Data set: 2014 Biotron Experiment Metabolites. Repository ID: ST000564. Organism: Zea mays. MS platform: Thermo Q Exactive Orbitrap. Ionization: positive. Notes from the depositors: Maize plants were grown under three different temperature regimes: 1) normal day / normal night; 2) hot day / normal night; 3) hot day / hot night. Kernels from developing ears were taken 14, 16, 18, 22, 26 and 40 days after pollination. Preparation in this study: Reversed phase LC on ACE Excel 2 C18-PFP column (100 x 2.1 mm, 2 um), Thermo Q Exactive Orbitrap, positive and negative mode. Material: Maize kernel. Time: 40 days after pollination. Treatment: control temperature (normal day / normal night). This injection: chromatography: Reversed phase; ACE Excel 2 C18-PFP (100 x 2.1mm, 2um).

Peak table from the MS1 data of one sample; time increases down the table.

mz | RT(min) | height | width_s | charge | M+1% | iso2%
599.503 | 14.50 | 4.0e5 | 30 | 1 | 47 | -
338.277 | 14.50 | 3.4e5 | 29 | - | - | -
779.567 | 14.50 | 1.5e5 | 27 | - | - | -
269.211 | 14.51 | 2.4e5 | 7 | 1 | 19 | -
81.521 | 14.51 | 2.3e5 | 6 | - | - | -
251.164 | 14.52 | 9.1e4 | 5 | - | - | -
619.521 | 14.52 | 4.1e5 | 31 | - | - | -
463.303 | 14.52 | 1.4e5 | 11 | - | - | -
90.507 | 14.52 | 8.9e4 | 2 | - | - | -
659.543 | 14.52 | 8.8e4 | 24 | - | - | -
498.273 | 14.53 | 2.4e5 | 31 | 2 | 57 | -
458.347 | 14.53 | 1.2e5 | 12 | - | - | -
959.653 | 14.53 | 7.6e5 | 30 | 1 | 33 | 9
965.609 | 14.53 | 4.4e5 | 29 | - | - | -
502.375 | 14.53 | 1.4e5 | 11 | - | - | -
101.061 | 14.53 | 7.4e4 | 5 | - | - | -
89.507 | 14.54 | 4.6e5 | 3 | - | - | -
225.222 | 14.54 | 2.0e5 | 6 | 1 | 19 | -
761.557 | 14.54 | 1.0e5 | 25 | 1 | 55 | -
132.035 | 14.55 | 8.8e4 | 3 | - | - | -
620.525 | 14.56 | 7.4e4 | 25 | - | - | -
90.507 | 14.56 | 1.0e5 | 2 | - | - | -
658.540 | 14.57 | 1.6e5 | 29 | - | - | -
110.522 | 14.59 | 5.1e5 | 16 | - | - | -
277.216 | 14.60 | 8.7e4 | 7 | - | - | -
132.532 | 14.61 | 3.8e5 | 215 | - | - | -
419.276 | 14.61 | 1.2e5 | 11 | - | - | -
966.613 | 14.61 | 1.1e5 | 27 | - | - | -
414.322 | 14.61 | 9.5e4 | 12 | 1 | 35 | -
90.507 | 14.61 | 1.0e5 | 3 | - | - | -
317.209 | 14.62 | 9.0e4 | 5 | - | - | -
312.253 | 14.62 | 6.9e4 | 7 | - | - | -
81.521 | 14.63 | 1.9e5 | 6 | - | - | -
89.507 | 14.63 | 4.4e5 | 8 | - | - | -
277.180 | 14.64 | 3.5e5 | 4 | - | - | -
84.058 | 14.64 | 3.1e5 | 168 | - | - | -
271.227 | 14.64 | 1.5e5 | 6 | 1 | 21 | -
83.045 | 14.65 | 8.3e4 | 12 | - | - | -
353.268 | 14.66 | 1.1e5 | 5 | 1 | 24 | -
253.216 | 14.66 | 9.6e4 | 6 | - | - | -
90.507 | 14.66 | 9.4e4 | 2 | - | - | -
132.035 | 14.66 | 9.1e4 | 6 | - | - | -
83.077 | 14.66 | 7.9e4 | 5 | - | - | -
262.144 | 14.67 | 1.5e5 | 5 | - | - | -
375.250 | 14.67 | 9.0e4 | 11 | - | - | -
83.069 | 14.68 | 1.8e5 | 12 | - | - | -
207.081 | 14.69 | 3.3e5 | 6 | - | - | -
90.507 | 14.69 | 9.5e4 | 2 | - | - | -
310.238 | 14.69 | 2.0e5 | 5 | 1 | 26 | -
132.035 | 14.69 | 1.1e5 | 3 | - | - | -
221.154 | 14.69 | 7.6e4 | 6 | - | - | -
110.522 | 14.70 | 4.9e5 | 1 | - | - | -
83.081 | 14.70 | 1.8e5 | 4 | - | - | -
81.521 | 14.71 | 1.5e5 | 3 | - | - | -
90.507 | 14.71 | 9.4e4 | 1 | - | - | -
365.136 | 14.71 | 1.8e5 | 7 | - | - | -
163.076 | 14.71 | 1.1e5 | 8 | - | - | -
346.271 | 14.72 | 1.5e5 | 5 | 1 | 20 | -
279.232 | 14.72 | 2.9e5 | 6 | - | - | -
83.077 | 14.72 | 8.6e4 | 3 | - | - | -
110.522 | 14.73 | 5.1e5 | 3 | - | - | -
90.507 | 14.73 | 1.3e5 | 2 | - | - | -
370.295 | 14.73 | 7.4e4 | 11 | - | - | -
324.289 | 14.74 | 2.1e5 | 5 | - | - | -
83.081 | 14.74 | 1.8e5 | 2 | - | - | -
81.521 | 14.74 | 1.5e5 | 2 | - | - | -
319.224 | 14.74 | 8.3e4 | 5 | - | - | -
83.053 | 14.75 | 1.7e5 | 7 | - | - | -
101.061 | 14.75 | 7.1e4 | 3 | - | - | -
89.507 | 14.75 | 4.6e5 | 3 | - | - | -
447.314 | 14.75 | 1.3e5 | 15 | 1 | 38 | -
123.049 | 14.76 | 1.3e5 | 9 | - | - | -
298.274 | 14.76 | 8.7e4 | 9 | - | - | -
403.249 | 14.76 | 1.0e5 | 9 | 1 | 35 | -
90.507 | 14.77 | 9.8e4 | 1 | - | - | -
132.035 | 14.78 | 8.3e4 | 5 | - | - | -
83.081 | 14.79 | 1.8e5 | 3 | - | - | -
443.241 | 14.79 | 1.2e5 | 10 | - | - | -
89.507 | 14.79 | 4.6e5 | 4 | - | - | -
123.049 | 14.80 | 1.1e5 | 7 | - | - | -
81.521 | 14.81 | 1.4e5 | 2 | - | - | -
310.238 | 14.81 | 2.2e5 | 5 | - | - | -
429.318 | 14.81 | 8.1e4 | 5 | 1 | 32 | -
424.364 | 14.81 | 7.1e4 | 5 | - | - | -
83.082 | 14.83 | 1.7e5 | 3 | - | - | -
90.507 | 14.83 | 9.8e4 | 7 | - | - | -
81.521 | 14.84 | 1.4e5 | 4 | - | - | -
313.144 | 14.85 | 2.2e5 | 5 | 1 | 21 | -
297.261 | 14.85 | 6.8e4 | 5 | - | - | -
859.522 | 14.85 | 6.9e4 | 34 | - | - | -
149.023 | 14.86 | 4.8e5 | 6 | 1 | 9 | -
205.086 | 14.86 | 2.9e5 | 5 | 1 | 12 | -
837.539 | 14.87 | 7.9e4 | 57 | - | - | -
83.052 | 14.88 | 1.6e5 | 2 | - | - | -
577.510 | 14.88 | 9.6e4 | 96 | - | - | -
89.507 | 14.88 | 4.7e5 | 3 | - | - | -
101.061 | 14.88 | 7.9e4 | 7 | - | - | -
402.357 | 14.89 | 1.0e5 | 7 | 1 | 27 | -
83.077 | 14.89 | 7.3e4 | 11 | - | - | -
575.504 | 14.90 | 8.6e5 | 115 | - | - | -
